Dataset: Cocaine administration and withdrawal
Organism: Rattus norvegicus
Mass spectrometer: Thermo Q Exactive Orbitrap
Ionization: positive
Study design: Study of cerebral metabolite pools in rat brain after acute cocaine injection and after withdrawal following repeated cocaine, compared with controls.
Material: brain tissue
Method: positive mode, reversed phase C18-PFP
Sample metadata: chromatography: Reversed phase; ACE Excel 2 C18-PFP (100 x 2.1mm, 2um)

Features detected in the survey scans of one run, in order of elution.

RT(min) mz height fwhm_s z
4.05 810.8 4.2e4 2 -
4.05 246.2 4.0e4 2 -
4.05 966.7 3.7e4 5 -
4.05 570.3 3.6e4 2 1
4.05 905.9 3.5e4 5 -
4.05 780.9 3.1e4 5 -
4.06 961.8 4.4e4 3 -
4.06 981.5 4.1e4 3 -
4.06 897.0 4.0e4 6 -
4.06 874.0 3.7e4 3 -
4.06 788.8 3.5e4 4 -
4.06 812.2 8.0e4 4 -
4.06 970.3 7.8e4 3 -
4.06 957.3 6.6e4 3 -
4.06 979.3 3.9e4 3 -
4.06 905.4 3.6e4 3 -
4.06 980.9 3.5e4 4 -
4.07 933.8 9.3e4 5 1
4.07 957.7 8.3e4 3 -
4.07 936.5 6.6e4 3 1
4.07 976.6 4.7e4 3 -
4.07 952.2 4.6e4 5 1
4.07 956.5 4.0e4 3 -
4.07 963.6 3.1e4 5 -
4.07 592.3 3.1e4 3 -
4.07 306.2 3.1e4 3 -
4.08 600.1 1.0e5 2 -
4.08 916.9 9.6e4 3 -
4.08 380.3 4.8e4 3 1
4.08 590.9 4.1e4 2 -
4.08 946.5 3.9e4 3 -
4.08 405.8 1.2e5 3 1
4.08 934.5 1.1e5 5 -
4.08 928.8 7.5e4 3 1
4.08 764.1 5.5e4 3 -
4.08 717.7 5.3e4 1 -
4.08 725.7 4.9e4 3 1
4.08 996.4 4.5e4 5 1
4.09 940.2 1.1e5 5 -
4.09 947.8 5.4e4 3 -
